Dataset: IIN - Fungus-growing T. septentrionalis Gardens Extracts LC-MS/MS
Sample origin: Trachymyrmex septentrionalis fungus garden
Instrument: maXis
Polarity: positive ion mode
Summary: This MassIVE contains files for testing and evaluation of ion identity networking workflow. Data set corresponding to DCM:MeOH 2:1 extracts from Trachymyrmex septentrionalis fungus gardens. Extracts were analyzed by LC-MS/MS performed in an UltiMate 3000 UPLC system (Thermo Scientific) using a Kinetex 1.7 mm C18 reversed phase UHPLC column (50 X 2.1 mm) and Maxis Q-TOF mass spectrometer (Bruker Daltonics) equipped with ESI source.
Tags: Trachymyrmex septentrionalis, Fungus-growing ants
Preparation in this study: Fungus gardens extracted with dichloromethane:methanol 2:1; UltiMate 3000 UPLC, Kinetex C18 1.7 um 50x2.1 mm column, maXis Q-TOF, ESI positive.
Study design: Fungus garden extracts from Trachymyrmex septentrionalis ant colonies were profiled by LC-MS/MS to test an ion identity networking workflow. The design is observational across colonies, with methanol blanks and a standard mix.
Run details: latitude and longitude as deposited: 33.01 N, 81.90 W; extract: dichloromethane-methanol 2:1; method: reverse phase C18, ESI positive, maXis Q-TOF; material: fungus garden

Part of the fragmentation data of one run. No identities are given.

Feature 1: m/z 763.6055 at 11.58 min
{"Mz": [147.1164,158.9846,183.1135,239.2379,293.1320,300.2897,344.1359,360.6990,415.2632,454.2110,505.3484,523.5708,548.4246,552.4971,590.4514,625.4829,728.9687,732.5023,733.8624,744.8420,745.1897,748.3936,759.9709,760.1721,761.4942,761.5315,761.5797,763.6005], "rel": [3,3,4,3,3,3,3,4,3,3,7,3,3,3,2,2,5,3,3,4,3,2,4,3,3,3,10,100]}

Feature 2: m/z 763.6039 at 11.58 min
{"Mz": [121.1022,196.1057,198.9781,202.1368,211.0919,269.1101,296.1468,297.1245,322.1400,325.2314,418.9919,453.4426,528.2385,532.2768,578.3592,705.4994,706.5132,725.4714,725.8164,728.5053,759.4308,759.8444,760.1981,760.5242,761.4847,761.5355,761.5816,763.6054], "rel": [2,1,2,1,2,1,2,1,2,2,2,1,2,2,1,2,2,2,1,2,2,3,4,1,2,2,5,100]}

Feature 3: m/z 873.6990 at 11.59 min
{"Mz": [200.9538,235.1200,309.2909,310.2801,313.0169,363.9633,398.2274,423.1218,448.2406,464.3057,575.3525,577.5184,603.5350,606.3127,705.8535,706.4994,720.4496,733.3672,793.5131,794.3731,809.6369,833.0985,858.7704,869.6526,870.7173,871.0529,872.1620,873.7014], "rel": [8,12,10,10,9,8,9,8,9,6,7,8,7,5,8,7,7,11,5,7,8,14,7,8,8,5,11,100]}

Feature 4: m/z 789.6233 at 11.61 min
{"Mz": [101.0732,146.0216,184.0701,198.1184,231.1025,251.1268,274.0085,275.1597,294.0098,312.0704,447.0915,456.2672,531.3599,546.4935,564.3621,595.3474,604.5319,689.6250,719.5232,722.6334,724.6399,775.5491,785.5233,786.5152,786.6964,787.0347,787.6127,789.6225], "rel": [2,3,3,2,2,2,2,2,2,4,2,2,3,2,2,2,2,2,2,4,2,2,2,2,2,3,5,100]}

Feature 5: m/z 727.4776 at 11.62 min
{"Mz": [157.0970,160.0032,192.9874,198.9728,303.1548,319.2146,333.1510,379.1895,447.2792,449.2075,463.2097,540.3635,565.5676,577.3138,587.5267,588.5425,621.4204,632.5679,656.2310,686.4363,704.9567,719.8875,722.0009,724.4797,725.1778,725.4874,725.8337,727.4779], "rel": [5,6,6,16,8,7,7,6,8,6,5,6,8,7,5,7,6,6,5,9,7,5,6,10,7,72,100,93]}

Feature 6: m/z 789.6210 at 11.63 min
{"Mz": [101.0713,195.0017,198.9733,232.9940,239.1264,288.9642,292.0608,327.2299,333.1745,409.1841,531.2985,548.0416,573.4774,587.5756,587.7149,590.5193,652.4815,721.3329,722.6595,725.8033,745.5159,747.5051,753.8464,785.5078,786.5562,787.5549,787.6234,789.6213], "rel": [1,1,1,1,1,1,1,1,1,1,1,1,2,1,1,2,1,1,1,1,2,1,1,1,2,1,1,100]}

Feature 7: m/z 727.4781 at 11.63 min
{"Mz": [209.0764,213.0683,288.1098,329.1391,353.3309,447.2894,467.8305,471.2714,474.5142,477.3941,528.4717,537.4843,551.2606,621.4102,685.4125,686.4355,688.5694,704.9832,705.4555,724.4719,725.1518,725.4339,725.4889,725.5707,725.7443,725.8312,725.9051,727.4775], "rel": [5,8,5,4,7,7,7,6,5,5,5,5,7,6,6,12,5,5,6,9,8,8,61,5,5,100,7,80]}

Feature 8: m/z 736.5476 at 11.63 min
{"Mz": [117.0925,173.0130,179.0038,197.1192,273.1342,302.0855,327.0775,352.2420,366.3840,390.2663,415.2412,429.2869,439.1989,453.2041,468.2922,500.3862,505.3375,539.6667,565.3413,566.3394,667.0210,670.9700,691.4772,692.4725,693.4953,693.5840,734.6038,736.5438], "rel": [24,21,14,14,16,18,14,13,14,17,18,13,24,19,14,13,16,14,43,22,13,19,100,18,16,15,21,22]}

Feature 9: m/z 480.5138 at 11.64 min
{"Mz": [253.0568,256.2404,256.2693,340.3617,379.1638,402.0092,438.9687,460.9644,478.2010,478.3335,478.4392,478.5077,480.5179], "rel": [11,18,75,15,7,10,8,9,14,10,9,12,100]}

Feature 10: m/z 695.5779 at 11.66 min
{"Mz": [107.0845,164.0483,170.0652,189.0938,267.2686,281.2929,324.1913,353.0284,370.2544,408.3719,421.1827,424.1370,425.3565,454.2215,478.2415,482.2820,551.6673,560.4863,561.2980,575.4903,587.5440,593.4661,610.9918,655.4981,693.1456,693.5576,693.6505,695.5748], "rel": [6,6,9,6,5,6,5,6,8,6,5,7,7,8,6,6,9,8,5,6,9,5,6,5,10,25,5,100]}

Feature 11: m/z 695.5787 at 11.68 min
{"Mz": [111.1083,115.9698,120.9680,134.0815,164.0205,233.1561,299.2620,346.1868,410.3452,424.0871,439.3398,440.2053,454.2016,454.2263,527.3049,551.0257,557.4377,557.4944,558.4595,597.4823,630.9708,651.5255,675.4684,692.4954,693.3821,693.4618,693.5658,695.5794], "rel": [12,9,21,12,12,15,9,12,7,7,7,8,10,10,9,11,9,8,8,19,10,11,7,12,10,12,100,94]}

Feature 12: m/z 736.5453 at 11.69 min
{"Mz": [164.0077,166.9958,196.0333,314.1956,351.2202,389.2526,395.1602,438.7874,446.3203,453.2379,455.2062,474.4033,476.9832,504.3128,517.0159,565.3500,567.3477,583.0966,587.5385,588.5475,602.4996,683.6376,691.4781,692.4778,692.8109,693.4884,695.9911,734.5351], "rel": [16,15,13,11,12,11,11,15,19,13,11,11,11,10,12,10,11,11,12,12,12,12,100,51,15,28,11,28]}

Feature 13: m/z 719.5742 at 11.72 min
{"Mz": [164.1108,175.1443,211.0992,211.1377,217.1088,270.2260,295.1909,419.2317,420.2274,464.3979,510.4602,547.5089,579.3293,587.5455,630.3574,632.5204,639.3319,655.2176,679.5603,699.5735,700.5866,715.4645,715.5969,716.4774,716.5753,717.5145,717.5716,719.5781], "rel": [7,8,11,13,6,8,8,6,6,8,8,7,7,8,7,8,6,8,7,7,7,9,10,12,7,8,7,100]}

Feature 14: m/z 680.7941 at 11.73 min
{"Mz": [115.0790,133.0972,157.1215,200.0674,216.1692,220.1774,221.1955,235.1199,238.2244,301.1565,351.2964,371.2434,446.2635,499.3842,536.4610,539.3349,560.5076,613.3508,614.4937,637.0121,638.9899,639.9884,647.5289,665.4620,677.5428,678.4084,678.5739,680.7884], "rel": [9,6,8,7,8,4,8,8,5,8,4,6,8,9,6,8,4,4,9,3,5,7,6,5,4,7,7,100]}

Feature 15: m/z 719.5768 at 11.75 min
{"Mz": [125.0805,135.1204,147.1306,181.0638,199.1735,201.0314,212.0958,233.1756,245.1147,320.1276,333.7616,373.2360,405.1952,419.2355,461.2051,461.3179,465.2355,493.2585,617.3654,637.5234,651.0401,679.3385,681.0472,697.0404,701.4537,706.5249,716.4631,719.5801], "rel": [7,7,12,8,7,8,10,6,9,6,5,11,11,14,9,7,7,5,7,6,8,8,5,7,7,6,6,100]}

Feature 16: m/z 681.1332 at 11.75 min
{"Mz": [171.0464,173.0741,241.1841,251.1287,277.0336,303.2274,352.3059,354.8505,369.3042,371.1743,371.2398,398.9962,401.2125,407.0080,538.4752,542.4276,543.4276,561.2652,599.5113,611.1221,628.9788,677.4182,677.7863,678.4038,678.5434,679.4440,679.5367,681.1246], "rel": [9,9,9,7,8,8,4,3,12,6,9,7,7,7,7,6,6,7,5,7,12,4,11,5,6,5,7,100]}

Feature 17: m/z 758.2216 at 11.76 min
{"Mz": [167.0558,207.0352,221.0879,225.0485,226.0446,281.0543,282.0450,285.0157,295.1090,299.0614,323.1439,323.8803,341.0155,355.0678,356.0629,359.0349,415.0344,417.0294,429.0891,430.0974,503.1056,505.0822,583.8738,602.4909,713.4693,714.4760,715.4766,756.4951], "rel": [28,23,45,32,28,49,18,17,24,100,21,20,43,49,22,41,78,23,48,17,22,17,16,17,59,63,37,21]}

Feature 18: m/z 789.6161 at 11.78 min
{"Mz": [101.0683,117.9597,119.9372,265.2382,268.9908,305.1061,327.2260,329.2306,341.0318,355.1210,455.3543,480.8866,491.3196,551.5103,606.4525,612.3396,619.4212,631.5527,632.5961,691.8163,705.4607,705.9852,742.5556,745.5156,757.6295,786.5313,787.6005,789.6213], "rel": [17,11,11,11,13,11,10,9,10,16,9,10,10,7,7,9,8,7,13,8,8,8,8,15,8,14,10,100]}

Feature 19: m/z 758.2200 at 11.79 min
{"Mz": [147.0666,149.0475,207.0294,221.0852,223.0668,225.0438,239.0924,240.0906,281.0494,282.0440,285.0110,299.0604,300.0602,341.0110,342.9937,355.0661,359.0257,360.0307,415.0380,416.0327,417.0256,429.0874,430.0854,503.1113,713.4544,714.4647,715.4691,755.1783], "rel": [44,23,46,49,20,36,25,21,38,23,24,100,41,41,28,33,74,32,64,32,22,37,29,24,30,74,22,22]}

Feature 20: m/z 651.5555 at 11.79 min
{"Mz": [111.1144,115.0832,162.1004,258.1760,300.2245,366.3446,377.3202,383.3624,438.9568,442.3024,509.4529,569.4076,569.9659,581.3724,608.9677,612.5336,630.4952,647.4285,648.7664,649.4399,649.4997,649.5883,651.5536], "rel": [9,6,7,6,7,7,5,5,8,4,5,6,7,3,3,6,4,3,9,6,10,4,100]}

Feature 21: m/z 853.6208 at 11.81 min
{"Mz": [125.9611,176.0383,341.9580,486.1479,488.2809,495.1911,520.2379,599.4186,600.4984,604.5340,620.5581,646.5402,714.4820,728.4877,773.4008,811.3912,825.6520,836.4267,849.5170,851.5284,851.6143,851.6743,853.6241], "rel": [17,17,19,14,10,14,14,12,12,10,12,10,15,18,17,10,18,8,8,20,15,9,100]}

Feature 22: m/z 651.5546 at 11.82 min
{"Mz": [115.0887,166.1655,199.0826,283.2882,294.2328,337.1115,369.3193,452.3722,460.1701,468.3371,470.3617,470.4035,509.4556,578.4507,585.0473,587.5519,611.5427,612.8858,618.4655,625.4128,629.1204,646.4045,649.3560,649.4109,649.4685,649.5608,649.7109,651.5472], "rel": [5,3,5,2,5,3,5,2,2,4,3,3,2,2,3,3,5,3,4,4,3,2,2,6,4,2,2,100]}

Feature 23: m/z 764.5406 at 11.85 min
{"Mz": [112.1133,162.9681,195.0077,198.9754,252.0536,327.0850,449.2033,453.2068,495.4303,579.3549,579.4089,580.3420,580.3981,645.5652,698.4590,705.4398,705.4891,706.4954,718.5220,725.4648,727.4831,728.9628,737.4877,744.8087,744.8594,745.1816,745.5020,762.6375], "rel": [11,14,11,8,14,12,8,21,8,26,11,15,9,9,8,13,63,41,8,45,100,8,11,9,9,14,48,10]}

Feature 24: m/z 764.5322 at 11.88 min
{"Mz": [135.1127,163.1509,184.0707,192.0131,195.0018,239.1001,251.0457,290.1911,341.2567,433.2588,453.2228,454.2325,497.0919,579.3599,580.3531,676.2217,705.5074,706.5061,707.4960,723.1111,725.4535,727.4780,728.4766,744.8418,745.1506,745.5195,762.5137,762.9978], "rel": [5,6,4,5,3,3,5,4,7,5,11,5,5,20,6,4,23,17,5,4,8,100,14,7,4,6,5,4]}

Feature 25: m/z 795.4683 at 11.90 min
{"Mz": [169.0293,195.0033,196.0123,198.9693,381.3080,386.1566,584.0088,587.5444,597.4931,603.5497,625.5178,626.5212,640.8987,641.3447,676.3077,696.4629,727.4802,727.6760,728.4890,729.4834,734.0095,735.4423,745.5031,747.5083,792.6837,793.4985,793.5596,793.8506], "rel": [12,100,20,14,14,20,12,11,10,15,20,15,15,11,15,12,62,11,22,18,12,15,13,11,17,25,16,12]}

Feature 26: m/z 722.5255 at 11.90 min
{"Mz": [101.0665,158.0166,185.9892,198.9548,213.0133,327.0805,349.2823,377.1993,432.0078,453.2333,453.3889,469.2038,478.2144,511.2502,579.3574,580.3452,587.5410,594.3956,607.3196,625.4971,625.5370,682.9780,685.4543,705.5000,705.5598,706.5144,707.5040,720.4783], "rel": [25,22,29,26,22,21,22,24,25,48,24,42,19,18,100,18,53,22,18,20,27,28,17,98,20,30,31,30]}

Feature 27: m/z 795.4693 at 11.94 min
{"Mz": [173.1253,195.0036,198.9686,231.0752,289.0522,305.0947,505.2910,522.3019,532.3801,575.5002,603.5441,604.5434,619.3849,621.3768,630.4249,631.4034,677.3274,727.4789,728.4955,733.4147,733.9424,744.8097,751.0132,753.3490,763.4476,791.5932,793.4742,793.8467], "rel": [7,100,9,7,7,6,8,6,6,10,13,10,7,6,5,7,7,50,28,7,7,9,6,6,7,7,11,7]}

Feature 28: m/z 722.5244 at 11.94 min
{"Mz": [160.0456,191.1831,198.9752,216.9900,263.0435,279.2703,313.1796,355.2405,401.2238,453.2216,454.2225,466.2281,551.3190,569.3983,577.1870,579.3604,580.3763,581.3633,587.5383,588.5482,625.5186,674.3483,705.5004,705.5743,706.4950,720.4695,720.5804,720.6320], "rel": [37,22,30,33,25,18,24,15,20,21,25,17,21,26,16,60,58,25,15,18,14,19,100,18,34,22,20,22]}

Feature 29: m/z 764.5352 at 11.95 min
{"Mz": [175.1352,195.0065,197.0012,228.0793,267.2108,291.0381,427.2210,451.2159,475.3415,554.3734,568.5212,578.3376,579.3598,580.3657,609.3885,682.0173,704.4844,705.4993,705.8792,706.5019,707.4890,708.5069,725.4263,727.4811,728.4830,744.8340,761.5287,762.2988], "rel": [4,8,3,3,4,5,4,4,3,3,4,4,13,3,5,4,4,54,4,32,7,4,5,100,4,10,5,5]}

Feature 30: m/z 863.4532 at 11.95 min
{"Mz": [156.1690,226.0826,302.0088,465.2957,516.7866,520.9998,532.2330,558.4467,585.4813,692.4661,721.9874,725.4092,727.4766,728.4909,728.6168,729.4834,730.4648,744.9441,745.1680,796.3129,848.5466,859.1906,859.6494,860.6441,861.5522], "rel": [7,8,16,11,8,9,4,9,7,7,5,11,100,43,5,7,9,7,19,10,9,7,19,8,4]}

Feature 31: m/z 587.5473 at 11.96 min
{"Mz": [104.9997,160.9758,164.9178,177.1250,196.2038,203.0795,206.1913,297.0591,297.0854,304.9839,371.9077,410.9718,431.1753,435.0132,462.4051,502.4464,504.4693,508.4823,584.5162,584.5448,585.5085,587.5446], "rel": [2,3,3,4,4,3,3,2,2,3,1,3,3,5,2,2,2,2,4,3,4,100]}

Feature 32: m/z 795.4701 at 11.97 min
{"Mz": [133.9754,195.0037,195.0308,264.0269,300.1273,339.2826,507.2607,580.3805,591.2291,603.5311,603.5614,604.5361,619.3796,678.2914,679.3369,696.9462,727.4810,728.4803,729.4821,733.7668,733.9936,736.5001,762.4096,763.4157,791.2213,791.5457,792.6733,793.7293], "rel": [10,69,8,7,6,6,7,6,6,11,8,12,5,6,8,7,100,53,21,7,6,7,5,6,6,7,6,7]}

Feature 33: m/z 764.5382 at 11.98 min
{"Mz": [117.9640,123.1182,129.9897,175.1255,184.0727,186.1378,327.0857,377.1763,429.3762,453.1959,453.2226,454.2183,579.3589,580.3821,669.1691,703.0049,704.5212,705.5013,706.3788,706.5036,707.4469,707.5176,708.5195,727.4827,728.4749,745.1808,745.5700,759.0418], "rel": [5,10,6,5,5,5,4,5,5,12,18,10,41,9,5,5,5,60,5,26,5,14,6,100,11,5,5,4]}

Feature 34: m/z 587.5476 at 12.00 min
{"Mz": [140.0248,208.0882,228.1666,247.0420,284.2670,298.2501,371.0166,448.1780,585.3853,587.5476], "rel": [5,5,7,5,5,4,4,3,3,100]}

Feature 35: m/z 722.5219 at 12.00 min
{"Mz": [164.0070,181.0777,198.9700,235.0760,235.2450,243.1290,325.2666,327.0752,328.0829,377.1874,405.3372,453.2265,454.2513,456.2531,507.2556,556.5513,561.4877,579.3584,579.3877,580.3546,588.5360,657.5526,676.3274,704.4929,705.5061,706.5056,707.4954,719.6251], "rel": [10,9,10,9,13,12,10,35,10,14,10,38,13,14,10,10,11,11,15,34,26,12,9,10,100,58,11,8]}

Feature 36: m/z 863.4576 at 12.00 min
{"Mz": [383.1960,486.3576,562.5309,622.0370,636.0177,666.2366,666.5219,670.4524,727.4796,728.4813,729.4854,736.5021,749.4684,765.1995,777.9807,793.5364,797.3855,798.6725,818.5546,824.6588,825.6251,859.6733,860.4344,861.4680,861.5423,861.6954], "rel": [7,14,6,7,7,17,12,7,100,77,39,10,13,5,13,8,8,12,12,7,8,9,6,5,12,11]}

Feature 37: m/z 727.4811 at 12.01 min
{"Mz": [674.3667,725.1678,725.4802,725.8365,727.4813], "rel": [1,1,1,1,100]}

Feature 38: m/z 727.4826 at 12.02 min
{"Mz": [195.0068,198.9767,724.8340,725.1578,725.4943,727.4832], "rel": [1,1,1,1,1,100]}

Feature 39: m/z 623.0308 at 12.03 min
{"Mz": [117.9606,167.9345,185.1540,194.1501,204.9728,208.9650,226.9743,264.9344,267.9384,270.2176,289.9100,291.9391,292.9273,331.9529,336.9438,393.9696,395.9780,413.9752,416.9731,455.9894,475.9845,477.9902,494.0196,540.0056,541.0067,558.0162,620.9801,623.0303], "rel": [10,8,7,8,8,7,8,8,9,8,7,13,10,12,11,12,7,11,7,18,19,28,8,100,13,22,8,72]}

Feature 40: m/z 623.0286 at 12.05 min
{"Mz": [125.9930,149.1333,190.9801,238.9880,289.9838,290.9936,331.9555,334.9487,351.9620,353.9590,391.9807,395.9804,396.9327,413.9370,433.9878,455.9465,456.0006,475.9995,476.9937,477.9880,539.9379,540.0054,541.0154,558.0107,602.0233,619.4029,620.4824,623.0311], "rel": [15,14,8,9,7,9,13,7,9,13,7,8,7,8,11,8,22,14,8,39,8,76,10,27,10,9,7,100]}

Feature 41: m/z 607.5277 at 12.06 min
{"Mz": [259.1917,268.2068,311.0944,438.2341,505.3949,510.0833,564.3306,587.5442,605.5299,607.5319], "rel": [16,7,5,12,8,9,13,6,14,100]}

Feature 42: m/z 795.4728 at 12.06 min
{"Mz": [121.0973,122.0580,164.0136,176.9952,195.0043,223.1257,236.1221,286.0327,356.0765,455.2607,535.3495,550.3036,603.5270,604.5701,619.3922,620.4102,625.4496,625.5247,647.4268,677.3207,705.4848,727.4749,728.4875,729.4759,762.4263,775.5754,793.4849,793.5290], "rel": [7,7,10,10,100,9,15,7,9,9,11,8,19,8,12,15,8,14,7,7,8,91,72,8,24,12,19,7]}

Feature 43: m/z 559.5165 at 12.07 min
{"Mz": [167.9929,193.0888,226.2529,310.3129,425.4145,487.2329,498.4394,541.5408,557.4768,557.5126], "rel": [100,26,34,27,23,23,14,20,12,23]}

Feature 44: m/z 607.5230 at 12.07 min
{"Mz": [170.1532,183.2138,227.1526,325.0368,327.3373,405.2512,410.3115,427.2308,436.3927,439.4778,440.3105,564.0069,590.4895,605.5237,607.5259], "rel": [8,7,6,11,3,6,4,3,6,3,3,6,5,5,100]}

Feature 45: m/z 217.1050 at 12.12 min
{"Mz": [104.0341,104.9702,138.1089,145.0912,162.1087,171.0898,175.0785,186.0996,202.1331,217.1017], "rel": [9,7,7,6,10,11,6,7,6,100]}

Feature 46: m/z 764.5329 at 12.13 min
{"Mz": [164.1399,165.1747,195.0062,251.0498,292.1859,327.0765,338.1782,353.3064,377.1923,429.2874,453.2254,454.2277,571.4653,579.3646,580.3671,581.3644,581.4089,705.5027,706.4427,706.5091,707.5170,708.5023,727.3765,727.4841,728.4998,745.5056,764.5271], "rel": [2,2,3,6,2,9,2,2,3,3,30,11,2,55,20,3,2,100,2,43,9,2,3,32,4,2,13]}

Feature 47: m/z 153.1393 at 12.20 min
{"Mz": [95.0754,96.0706,110.0841,118.0458,123.0759,125.1070,131.9728,135.1090,136.0809,136.1017,137.0962,151.1206,153.1364], "rel": [7,5,6,5,6,5,3,7,6,11,11,5,100]}

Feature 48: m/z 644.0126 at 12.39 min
{"Mz": [129.1056,150.1752,150.9719,156.0174,197.8912,209.1134,223.1279,264.8370,304.1095,304.8219,326.7541,342.8152,349.0018,366.3099,370.0039,375.2267,375.7944,394.9219,400.1644,426.0058,442.1556,490.1924,514.0917,514.4888,536.1317,558.0193,563.6151,644.0137], "rel": [21,11,19,14,10,11,12,12,12,13,10,10,12,10,12,15,10,11,11,11,12,10,10,10,10,16,11,100]}

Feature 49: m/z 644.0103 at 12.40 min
{"Mz": [111.0831,178.9368,193.9924,203.9167,207.8847,218.9846,226.0795,235.1198,275.9471,277.1540,297.2124,314.8586,340.0422,365.3140,368.2967,394.1186,410.1354,427.9948,429.7614,504.9872,512.7657,532.0986,552.2971,563.5064,582.1798,604.9653,622.1837,644.0148], "rel": [14,11,20,12,19,10,17,10,10,11,12,12,10,15,13,20,12,16,14,11,10,11,13,13,14,16,11,100]}

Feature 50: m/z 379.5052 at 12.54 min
{"Mz": [115.9611,125.9896,133.9738,135.9664,149.9431,154.9235,190.8688,204.8830,210.0319,213.9848,222.9681,228.9143,249.9824,254.9422,278.8362,278.9449,286.9678,289.3490,295.1302,295.9885,296.0883,317.9786,349.0354,353.9590,355.9521,359.3034,371.9452,373.9641], "rel": [100,15,28,19,14,20,27,15,15,15,15,13,16,14,14,15,15,18,13,13,14,20,17,17,14,15,17,15]}

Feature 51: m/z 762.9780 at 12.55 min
{"Mz": [160.9002,284.1906,319.9595,355.8224,403.8826,440.3189,467.9084,477.9792,523.0364,540.0279,547.9175,584.0309,602.0297,603.0449,622.0428,627.6752,637.9695,675.9722,677.9646,678.9608,679.0103,695.9743,697.9817,705.9920,721.9530,722.9509,723.9606,739.9504], "rel": [7,6,6,6,6,6,8,9,6,22,6,6,31,8,9,7,6,12,100,16,6,42,7,14,69,26,9,18]}
